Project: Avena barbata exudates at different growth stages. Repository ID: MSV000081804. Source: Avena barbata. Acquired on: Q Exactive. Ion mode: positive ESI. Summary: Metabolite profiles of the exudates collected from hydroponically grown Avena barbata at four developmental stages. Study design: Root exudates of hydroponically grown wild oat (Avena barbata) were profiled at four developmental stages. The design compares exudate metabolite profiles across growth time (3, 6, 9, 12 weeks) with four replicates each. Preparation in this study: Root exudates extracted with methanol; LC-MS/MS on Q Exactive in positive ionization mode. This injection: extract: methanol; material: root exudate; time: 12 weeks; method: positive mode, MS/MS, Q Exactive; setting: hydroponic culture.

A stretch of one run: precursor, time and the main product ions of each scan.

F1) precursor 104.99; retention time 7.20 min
58.0663 100
60.0819 84
64.9284 6
65.9642 6
88.0765 32
90.8996 6

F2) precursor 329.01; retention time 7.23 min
98.9850 100
104.9930 9
174.9930 40
176.9897 19
247.0049 7
251.0014 8
252.9984 15
329.0070 4

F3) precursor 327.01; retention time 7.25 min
98.9850 100
174.9930 54
251.0011 25
327.0086 4

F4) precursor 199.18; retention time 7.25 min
74.0975 29
100.0765 10
116.9727 17
116.9862 5
131.9959 11
134.9971 5
157.9753 35
175.9639 8
175.9859 100
199.1814 33

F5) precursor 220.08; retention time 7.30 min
134.0818 1
147.0663 1
180.0646 1
203.1443 1
205.1595 5
220.0782 100

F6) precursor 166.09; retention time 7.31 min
119.0197 25
120.0815 100
121.0853 7
121.9762 7
137.0301 8
142.0356 66
143.0367 23
144.0328 21
160.0461 12
166.0864 9

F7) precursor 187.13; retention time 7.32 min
83.0865 8
88.0225 71
104.9930 64
142.0696 6
187.1269 100

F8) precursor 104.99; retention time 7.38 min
53.0397 8
58.0662 100
60.0818 68
67.0003 7
70.0662 31
88.0233 6
88.0766 48

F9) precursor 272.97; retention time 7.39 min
72.0818 5
107.9677 6
203.0333 77
212.8838 6
214.0604 5
231.0694 21
232.0719 100
249.0792 9
250.0822 71
272.9711 62

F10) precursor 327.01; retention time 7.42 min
98.9851 100
174.9929 49
251.0010 21

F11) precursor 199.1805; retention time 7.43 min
74.0975 35
98.9762 6
100.0766 11
116.9727 20
116.9861 7
131.9960 13
157.9753 31
175.9641 7
175.9859 100
199.1814 34

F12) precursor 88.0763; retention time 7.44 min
55.0553 1
70.0662 26
71.0695 1
72.0454 8
72.0818 13
88.0766 100

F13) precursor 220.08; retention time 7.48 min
90.0560 1
184.0966 1
203.1436 1
205.1591 8
220.0780 100

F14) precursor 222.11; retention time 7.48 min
58.0662 11
98.9761 18
116.9865 16
119.0497 10
134.9970 13
140.0023 12
158.0130 22
178.1232 29
180.9792 6
222.1132 100

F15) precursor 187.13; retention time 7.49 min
83.0863 10
88.0224 74
104.9931 71
105.0486 2
142.0688 3
169.0979 2
187.1270 100

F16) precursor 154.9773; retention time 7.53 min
69.9620 6
95.0612 24
131.9619 60
137.0714 2
149.9725 100
154.9778 8

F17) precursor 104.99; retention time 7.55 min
57.9955 5
58.0662 100
60.0818 47
70.0661 30
88.0765 52
89.0844 8

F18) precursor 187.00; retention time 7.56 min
83.0866 12
88.0225 83
104.9930 100
105.0487 2
142.0694 4
169.0975 5

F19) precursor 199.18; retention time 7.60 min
74.0975 30
98.9760 6
100.0764 11
116.9727 15
116.9863 8
131.9960 13
157.9753 33
175.9639 8
175.9858 100
199.1812 36

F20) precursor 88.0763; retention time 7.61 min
55.0552 1
70.0661 24
72.0454 7
72.0817 14
88.0765 100

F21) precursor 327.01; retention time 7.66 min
98.9850 100
174.0393 13
174.9928 69
175.0435 9
251.0008 29
327.0090 4

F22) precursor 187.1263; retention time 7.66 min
83.0864 12
88.0224 83
104.9930 72
105.0486 4
142.0689 4
187.1267 100

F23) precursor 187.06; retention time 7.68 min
83.0864 7
88.0224 54
104.9930 47
105.0489 1
142.0688 3
187.0583 100

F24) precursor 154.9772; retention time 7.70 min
69.9620 6
71.9412 2
95.0612 32
110.9883 3
131.9619 63
149.9725 100
154.9778 8

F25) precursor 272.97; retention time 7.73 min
107.9676 10
113.0006 6
141.0830 6
203.0336 75
272.9709 100

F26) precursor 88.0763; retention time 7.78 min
70.0662 23
71.0695 1
72.0454 7
72.0818 13
88.0766 100

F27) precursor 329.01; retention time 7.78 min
98.9850 100
104.9930 5
174.9929 37
176.9899 16
247.0057 4
251.0010 7
252.9983 14
329.0056 3

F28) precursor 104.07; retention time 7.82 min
58.0663 100
59.0696 2
60.0818 3
104.0714 29

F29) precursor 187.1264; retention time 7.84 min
83.0865 13
88.0225 82
104.9931 83
105.0488 2
105.9968 2
142.0689 4
187.1269 100

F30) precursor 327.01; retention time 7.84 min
98.9850 100
174.9928 74
251.0011 32
327.0085 5
